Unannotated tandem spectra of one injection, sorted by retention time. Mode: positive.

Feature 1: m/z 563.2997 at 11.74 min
563.3015,100
447.2140,17
419.2232,11
461.2347,10
433.2007,8
434.2431,6
428.9721,5
435.2483,5
535.3022,4
506.2366,4
434.2987,4
434.2137,4
173.9818,3
534.2392,3
397.9171,3
421.2347,3
450.8504,3
200.9045,3

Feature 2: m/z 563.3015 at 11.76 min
563.3013,100
447.2167,13
405.2021,7
433.2117,5
419.2171,5
434.2479,5
535.2975,4
406.2183,4
448.2134,3
447.2539,3
435.2485,3
536.2626,3
431.2224,2
389.1678,2
489.2580,2
418.2227,2
537.2693,2
461.2394,2

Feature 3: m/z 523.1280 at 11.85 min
523.1257,100
393.0090,6
280.9034,5
115.1111,4
215.9840,4
253.1075,4
504.1432,4
369.9530,4
89.0572,3
489.0523,3
490.0373,3
336.1081,3
414.0665,3
434.7735,3
162.8954,3
184.8891,3
351.2813,3
374.0968,3

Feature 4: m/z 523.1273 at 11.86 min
523.1266,100
223.0522,17
140.9013,13
90.9659,12
216.0088,12
301.1592,11
319.9940,10
294.9836,9
225.0493,9
181.9786,8
271.1053,8
301.0589,8
383.9615,8
429.7863,8
378.8865,7
521.2458,7
330.8346,6
216.1096,6

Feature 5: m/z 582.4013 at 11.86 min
582.4014,100
115.0729,14
281.2166,13
580.1749,12
174.1555,10
383.9845,9
579.1199,9
117.0907,8
299.3127,7
303.8179,6
535.4080,6
464.8494,6
478.3976,6
115.1178,5
367.1717,5
477.8295,5
181.0600,5

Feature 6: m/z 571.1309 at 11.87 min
571.1274,100
115.1133,12
543.0935,12
185.1374,11
214.1537,9
231.2053,9
173.1483,7
81.0285,7
371.2131,6
174.1547,6
101.0931,6
117.0807,5
400.6891,5
561.4084,4
528.7449,4
300.0707,4
569.0391,4
181.0892,4

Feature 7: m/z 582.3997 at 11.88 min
173.1548,100
339.3357,66
311.2939,55
233.1718,50
303.9515,50
117.0883,48
358.3341,48
429.2785,43
271.0667,41
354.8245,41
448.2833,41
330.2162,39
579.4150,36
331.1809,34
434.3748,34
172.0076,27

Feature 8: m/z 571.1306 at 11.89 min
571.1326,100
543.1163,5
117.0864,4
173.1534,4
272.6992,4
215.1596,3
299.0634,3
115.1092,3
290.2428,3
396.7914,3
214.1528,3
568.6660,3
429.2935,2
544.1016,2
81.0351,2
372.9790,2
311.1767,2
539.4094,2

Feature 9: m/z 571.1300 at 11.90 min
571.1296,100
173.1528,11
214.1528,9
427.2939,8
231.1917,7
386.7864,5
543.9111,5
178.1243,5
115.1086,5
87.9750,4
149.0429,4
311.2117,4
568.3188,4
208.0377,4
217.1704,4
250.2118,4
300.8485,4
301.0519,4

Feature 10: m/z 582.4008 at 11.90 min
582.4039,100
226.0514,10
383.8837,7
439.2255,7
321.2405,6
504.3364,6
532.2018,6
573.1599,6
299.3042,6
163.0088,5
579.1479,5
579.2958,5
283.2636,5
342.7956,5
375.3208,5
579.3939,5
285.8116,4
291.2198,4

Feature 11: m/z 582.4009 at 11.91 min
582.3992,100
173.1515,17
164.9227,11
260.8186,10
289.2463,9
300.1449,8
579.3950,8
173.9770,8
101.0950,7
426.7723,7
398.1689,6
579.1680,6
580.1553,6
304.2331,4
579.4478,4

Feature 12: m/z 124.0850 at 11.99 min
124.0857,100
115.9583,2
107.0695,2

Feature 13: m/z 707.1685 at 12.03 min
707.1671,100
705.1834,11
287.0035,10
225.0385,8
525.8651,5
492.7219,4
190.8998,4
222.8914,4
228.9994,4
357.0826,4
579.9860,4
626.9752,4
361.0241,4
184.8843,4
286.0074,3
373.0916,3
266.9992,3
373.0727,3

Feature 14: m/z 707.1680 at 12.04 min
707.1688,100
705.1898,4
301.0604,3
373.1008,3
299.0574,3
359.0243,3
356.0656,3
448.1196,3
298.0791,3
225.0511,3
372.0930,3
357.0696,2
449.1165,2
447.1164,2
431.0762,2
360.0186,2
375.0874,2
267.0054,2

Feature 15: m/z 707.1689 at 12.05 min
707.1684,100
373.0956,3
299.0584,3
225.0550,2
223.0625,2
355.0678,2
371.1004,2
356.0693,2
372.0998,2
359.0277,2
301.0574,2
357.0668,2
360.0266,2
431.0968,2
287.0064,2
432.0854,1
374.0898,1
446.1281,1

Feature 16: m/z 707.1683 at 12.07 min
707.1675,100
357.0755,4
373.0942,3
361.0209,3
371.1033,3
224.0612,3
431.0788,2
299.0760,2
372.0974,2
355.0711,2
298.0832,1
447.1083,1
226.0430,1
445.1151,1
268.9810,1
360.0269,1
300.0522,1
281.0492,1

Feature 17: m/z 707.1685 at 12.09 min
707.1675,100
357.0695,10
373.0934,8
224.0614,5
225.0497,5
705.1772,5
356.0806,5
295.8951,4
301.0594,4
497.3663,4
691.3638,4
705.4772,4
286.0104,4
359.0352,4
223.0560,4
286.9920,4
624.5286,4
684.0593,4

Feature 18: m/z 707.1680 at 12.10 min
707.1674,100
705.4825,38
359.0372,19
611.8265,17
562.9189,16
705.1678,15
359.7770,14
284.8032,12
189.1491,11
243.9398,11
286.0207,11
299.0965,11
466.9701,10
339.1038,10
299.0572,9
395.8308,9
145.0353,9
285.0136,8

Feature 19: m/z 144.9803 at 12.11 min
121.9645,100
144.9809,35
131.9595,20
123.9610,11
122.9651,6
104.0424,2

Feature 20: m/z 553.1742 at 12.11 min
553.1746,100
551.6308,17
550.6118,12
527.9846,11
215.9990,8
529.0021,7
117.9576,7
550.5000,6
551.5808,6
295.3064,6
298.3100,6
342.8153,6
369.7908,6
168.0339,5
169.0894,5
310.3382,5
335.9159,5
551.1587,5

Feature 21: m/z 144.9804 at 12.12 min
121.9641,100
144.9793,33
131.9581,21
123.9615,14

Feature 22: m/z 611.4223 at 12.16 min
611.4203,100
441.3154,22
458.3468,14
194.0928,12
442.6897,11
243.1809,11
311.2961,10
355.0764,10
185.1310,9
297.1021,9
214.1562,9
552.1799,9
436.9304,8
191.0781,8
80.9459,8
394.8367,8
195.9660,7
299.0625,7

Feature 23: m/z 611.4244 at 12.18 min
611.4225,100
214.1542,8
608.9446,7
101.0966,7
185.1327,6
173.1523,5
355.0874,5
233.1759,5
135.1170,4
301.2204,4
559.3969,4
243.1764,4
609.3511,4
609.4464,4
138.9039,4
239.0381,4
241.0582,4
294.1443,4

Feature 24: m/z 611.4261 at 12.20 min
611.4256,100
115.1125,9
608.9556,8
173.1562,7
243.1702,6
214.1549,4
441.2929,4
499.2933,3
99.0865,3
352.2831,3
503.3118,3
590.4972,3
551.0376,3
350.0533,3
537.8442,3
248.1723,2
608.3864,2
288.9841,2

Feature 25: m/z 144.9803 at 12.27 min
121.9644,100
144.9802,39
131.9586,11
123.9604,8
104.0489,2
85.0385,2

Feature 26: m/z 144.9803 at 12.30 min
121.9637,100
144.9800,34
131.9590,16
123.9626,5
133.9618,3

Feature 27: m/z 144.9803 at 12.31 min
121.9637,100
144.9802,32
131.9592,17
123.9624,14
133.9558,5

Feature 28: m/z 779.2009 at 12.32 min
779.1996,100
356.0717,24
81.0674,20
449.9604,20
299.1560,19
343.9809,17
225.0451,16
487.3135,15
80.9431,14
359.0294,13
168.0255,12
637.5392,12
121.0910,12
297.0674,12
448.1319,11
195.9900,10
274.9137,10
286.0060,10

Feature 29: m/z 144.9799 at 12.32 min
121.9646,100
144.9813,24
131.9602,20
123.9602,4
133.9562,3

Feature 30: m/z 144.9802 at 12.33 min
121.9645,100
144.9807,29
131.9607,19
123.9624,11
122.9635,2

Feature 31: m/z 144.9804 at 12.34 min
121.9637,100
144.9813,23
131.9608,22
123.9637,6
103.9643,2
133.9718,2

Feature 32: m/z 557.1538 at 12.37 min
557.1535,100
283.2674,5
298.3122,4
373.1078,4
446.0613,3
184.8931,3
555.5569,3
223.0580,3
125.0339,3
200.9314,3
190.8963,3
299.0642,3
357.0800,3
173.9967,2
195.9681,2
361.0409,2
554.5416,2
135.1120,2

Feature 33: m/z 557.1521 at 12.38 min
557.1513,100
554.5594,5
225.0447,5
301.0599,3
297.0815,3
223.0631,3
299.0599,3
372.1060,3
283.2370,3
287.0109,3
286.0109,3
226.0429,2
445.1215,2
357.0670,2
431.0728,2
358.0698,2
447.1240,2
283.0742,2

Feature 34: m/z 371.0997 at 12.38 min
355.0704,100
299.0633,37
285.0069,34
357.0722,32
91.0564,32
167.0544,24
286.0121,19
301.0602,17
300.0592,15
287.0026,15
356.0691,14
268.9786,13
281.0518,12
266.9996,11
358.0721,9
227.0194,9
282.0534,8
371.0967,8

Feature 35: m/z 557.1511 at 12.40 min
557.1493,100
554.5480,11
390.7722,6
300.0613,5
282.0476,5
283.2631,5
361.0307,4
215.9981,4
203.1618,4
240.0943,4
373.0997,4
207.0283,3
228.0421,3
553.3122,3
225.0435,3
244.8440,3
259.1624,3
285.0087,3

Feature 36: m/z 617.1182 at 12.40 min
617.1186,100
225.0468,20
300.0578,10
203.9679,8
301.0581,7
371.1010,7
223.0661,7
164.0815,7
311.9459,6
253.9940,6
208.0296,6
297.0850,6
210.0079,6
301.9211,6
221.9038,5
355.0659,5
210.0467,5
346.9658,5

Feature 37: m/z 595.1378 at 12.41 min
299.0594,100
300.0654,65
225.0400,54
356.0609,42
297.0819,38
298.0826,35
285.0106,35
283.0344,28
223.0672,24
420.9879,20
357.0542,18
266.9941,17
301.0546,17
355.0660,15
207.0357,15
282.0547,14
283.0633,13
224.0476,12

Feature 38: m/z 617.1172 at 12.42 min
617.1151,100
299.0662,5
301.0553,5
223.0624,5
224.0635,4
355.0709,3
225.0408,3
226.0514,3
615.5860,3
173.1529,3
300.0591,3
357.0678,3
373.1109,3
297.0836,2
302.0589,2
356.0706,2
115.1087,2
299.0986,2

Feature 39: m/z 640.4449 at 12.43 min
640.4495,100
101.0955,10
417.7961,8
447.2785,7
419.0060,7
602.4395,7
173.1485,6
576.5190,6
255.1194,6
349.8248,6
385.4012,6
287.0014,5
339.8392,5
369.2936,5
620.4413,5
637.3798,5
638.4551,5
168.0310,4

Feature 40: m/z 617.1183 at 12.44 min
617.1177,100
117.0901,7
299.0860,6
301.0586,5
225.0485,5
357.0701,5
286.0065,4
297.0776,4
615.3161,3
223.0666,3
615.5754,3
173.9838,3
248.9682,2
613.1445,2
613.2015,2
207.0355,2
337.1010,2
111.0635,2

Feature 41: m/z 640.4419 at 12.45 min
640.4415,100
301.9608,5
638.5856,4
424.7292,4
153.0068,4
201.1376,4
330.3336,3
247.1316,3
501.3441,3
637.0676,3
271.9493,3
312.2187,3
286.8318,3
505.2108,2
173.1477,2
277.1303,2
563.3640,2
549.2169,2

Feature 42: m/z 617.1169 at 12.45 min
617.1168,100
223.0622,6
225.0623,6
299.0714,6
357.0624,5
207.0294,5
300.0646,5
297.0903,5
298.0846,4
224.0615,4
373.0983,3
117.0905,3
376.0762,3
597.1459,3
175.1365,3
447.9166,3
157.1204,3
375.0771,3

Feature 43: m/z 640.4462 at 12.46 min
640.4468,100
175.1285,8
186.1089,8
214.1552,7
272.1997,6
284.8121,6
353.1656,6
149.0946,6
357.0745,5
637.9728,5
380.9044,5
329.2291,5
115.1111,5
507.4230,5
442.0213,4
502.3866,4
636.2833,4
581.7856,4

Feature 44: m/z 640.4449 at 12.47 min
640.4438,100
115.1096,16
243.1621,7
638.4644,6
185.1317,4
173.1431,3
193.1437,3
301.2204,3
173.9908,3
271.1347,3
621.3871,3
253.8441,3
454.8929,3
623.9895,3
89.0580,3
302.2118,3
601.5352,3
317.2144,3

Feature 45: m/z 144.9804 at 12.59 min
121.9645,100
144.9800,30
131.9592,16
123.9651,9
133.9599,4
122.9697,3

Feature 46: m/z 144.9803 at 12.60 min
121.9642,100
144.9801,27
131.9584,22
123.9641,6
121.9396,3
103.9543,3

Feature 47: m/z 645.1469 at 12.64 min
645.1470,100
357.0762,20
617.1296,13
295.1314,12
358.0617,11
374.0748,11
558.2514,10
209.0359,9
301.0579,9
223.0560,9
579.1155,7
642.1212,7
242.0965,7
641.5668,7
216.9243,7
285.9932,7
301.0369,7
579.0678,7

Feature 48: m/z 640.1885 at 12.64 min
355.0652,100
356.0645,27
239.0925,25
299.0636,22
373.0787,18
578.1241,18
266.9981,17
225.0428,15
300.0596,14
285.0034,13
357.0541,13
281.0468,12
283.0372,12
355.3448,12
151.0105,11
498.3962,11
404.9889,11
85.0993,10

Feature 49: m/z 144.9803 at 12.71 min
121.9639,100
144.9798,28
131.9600,18
123.9636,11

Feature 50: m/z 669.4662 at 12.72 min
669.4681,100
173.1602,14
115.1133,14
447.3073,8
598.0638,7
116.0826,7
140.0819,6
177.0605,6
355.0716,6
234.1822,6
628.5420,6
465.3651,6
667.4445,6
284.8115,5
289.1398,5
541.3873,5
666.3638,5
174.1521,5

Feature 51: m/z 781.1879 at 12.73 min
781.1869,100
299.0606,7
371.0996,5
285.0088,4
372.1024,4
355.0708,3
356.0719,3
225.0418,3
357.0671,3
361.0234,3
373.0920,2
300.0633,2
360.0312,2
447.1195,2
445.1224,2
446.1158,2
223.0634,2
448.1227,1

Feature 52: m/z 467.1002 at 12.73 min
467.0995,100
224.7805,3
450.2560,3
183.0720,3
275.1956,2
361.0199,2
149.1478,2
288.7937,2
329.1243,2
343.0223,2
215.9900,2
394.2553,2
465.2094,1
361.7767,1

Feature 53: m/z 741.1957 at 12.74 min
299.0617,100
167.0531,37
149.0437,37
503.1067,37
239.0923,32
359.0234,31
415.0334,29
429.0924,29
301.0592,24
344.9724,22
281.0513,22
266.9997,21
225.0456,21
504.1145,18
147.0632,17
313.1140,15
300.0647,15
355.0590,14

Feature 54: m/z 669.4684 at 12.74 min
669.4608,100
173.1528,8
142.0939,7
142.0659,7
555.3332,7
667.9095,6
333.1966,5
429.2805,5
666.2692,5
173.9861,5
220.1767,5
284.9175,5
535.9845,5
267.1544,4
397.1869,4
660.9871,4
666.6340,4
667.0089,4

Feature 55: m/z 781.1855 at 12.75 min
781.1839,100
372.1006,6
371.1036,4
446.1076,4
373.0972,4
355.0711,3
299.0584,3
225.0428,3
360.0236,3
356.0628,3
445.1137,2
285.0057,2
430.0872,2
297.0846,2
357.0645,2
779.4708,2
287.0080,2
301.0566,2

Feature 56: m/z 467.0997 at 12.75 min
467.1006,100
338.8696,4
447.1034,4
169.0602,3
290.9763,3
226.0467,3
286.0023,3
256.9089,3
353.2262,3
431.0873,2
327.9803,2
361.0388,2
362.0183,2
185.0957,2
335.1942,2
162.9058,2
287.0090,2
449.4507,2

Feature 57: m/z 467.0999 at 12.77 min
467.1001,100
430.0665,5
458.9381,4
125.0275,3
421.9606,3
424.9088,3
319.3465,3
137.1344,3
340.1067,3
289.2985,3
209.0307,3
464.4279,3
224.0692,3
270.0016,3
429.7913,3
284.8021,2
417.2003,2
415.0228,2

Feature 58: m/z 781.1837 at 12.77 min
781.1879,100
372.0942,10
299.0561,9
200.1202,8
653.4642,8
373.0931,7
506.1134,7
779.4637,7
91.0551,7
519.1699,7
669.9853,7
693.9888,7
777.4377,7
779.2532,7
480.3002,6
779.5415,6
266.9949,6
374.1146,6

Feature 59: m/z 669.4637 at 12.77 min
669.4644,100
215.9940,8
168.0287,7
326.9826,6
214.1502,6
283.2600,5
666.1949,5
277.0855,5
217.0008,5
124.0793,4
183.0628,4
191.0268,4
666.5000,4
81.0298,4
602.9126,4
667.2076,4
231.2001,4
314.8462,4

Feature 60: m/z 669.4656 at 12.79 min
669.4657,100
214.1537,13
117.0904,10
272.1903,7
285.8123,6
667.1942,6
667.4341,6
620.1977,6
80.9486,5
342.0929,5
384.8706,4
507.0538,4
119.0863,4
173.9875,4
301.7184,4
335.8524,4
343.7680,3
495.3912,3

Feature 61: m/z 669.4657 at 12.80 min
669.4664,100
243.1781,7
115.1095,5
666.9865,5
284.8104,5
231.1869,5
184.8896,4
301.2224,4
467.0573,4
280.1818,3
667.4816,3
168.0458,3
658.2395,3
241.0873,3
336.9166,3
667.4524,3
250.1885,3
658.9895,3

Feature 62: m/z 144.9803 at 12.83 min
121.9648,100
144.9805,34
131.9589,18
123.9619,8
133.9579,3

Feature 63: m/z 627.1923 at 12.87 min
627.1940,100
225.0387,7
292.1207,6
373.1047,5
624.2308,5
293.1240,5
227.0417,5
291.1200,4
355.0727,4
227.0247,4
615.5739,3
267.9959,3
242.9460,3
568.9079,3
284.8243,3
151.0401,3
167.0098,3
226.0449,2

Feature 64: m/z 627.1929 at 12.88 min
627.1938,100
225.0405,10
227.0419,6
373.0989,5
291.1302,5
371.0986,4
624.2396,4
625.2582,4
226.0448,3
292.1256,3
207.0341,3
356.0690,3
190.9013,3
459.1748,2
300.3043,2
624.2059,2
297.0871,2
551.7069,2

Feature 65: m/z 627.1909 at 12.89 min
627.1901,100
225.0415,13
625.2313,11
226.0338,10
268.9780,9
372.1034,9
291.1212,8
373.0908,7
371.0945,6
624.2836,6
272.1968,5
624.2299,5
301.1552,5
624.1604,5
211.0092,5
625.4257,5
225.0105,5
623.4894,5

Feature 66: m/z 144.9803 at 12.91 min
121.9642,100
144.9805,26
131.9594,19
123.9635,9
103.9583,3

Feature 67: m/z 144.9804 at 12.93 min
121.9644,100
144.9806,31
131.9597,28
123.9621,10

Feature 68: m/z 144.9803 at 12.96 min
121.9644,100
144.9798,30
131.9594,15
123.9635,7

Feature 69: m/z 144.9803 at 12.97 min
121.9642,100
144.9812,24
131.9601,16
123.9619,7

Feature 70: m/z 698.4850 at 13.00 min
698.4886,100
239.1001,18
369.1183,12
284.8145,11
98.9193,8
90.0710,7
299.0619,7
331.2050,7
243.1755,7
387.2693,7
371.1184,6
550.3098,6
695.4362,6
115.1025,6
312.1784,6
147.0703,6
215.9987,6
223.0661,6

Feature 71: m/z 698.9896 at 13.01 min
698.9908,100
299.0603,19
239.0915,17
115.1097,15
445.1402,12
295.0981,11
697.2184,9
225.0403,8
543.4069,7
223.0606,7
243.1745,7
240.0885,7
300.0605,7
400.7286,6
447.3054,6
695.3359,6
185.1297,6
258.8869,6

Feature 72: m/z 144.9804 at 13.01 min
121.9639,100
144.9807,24
131.9601,24
123.9623,11
133.9580,3
121.9430,2

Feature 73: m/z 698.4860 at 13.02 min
698.4837,100
239.0952,13
173.1436,6
369.1221,5
214.1538,5
190.9060,5
696.5010,5
299.0640,4
692.0634,4
594.1577,4
225.0372,4
251.1768,4
117.0935,4
696.0493,4
295.0979,3
405.8869,3
248.8495,3
640.5435,3

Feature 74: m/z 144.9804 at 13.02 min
121.9642,100
144.9798,30
131.9589,17
123.9631,4
122.9681,2

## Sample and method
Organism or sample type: Citrus sinensis
Acquired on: maXis 4G
Sample: extract: ethanol; material: leaf; strain: Valencia orange
Project: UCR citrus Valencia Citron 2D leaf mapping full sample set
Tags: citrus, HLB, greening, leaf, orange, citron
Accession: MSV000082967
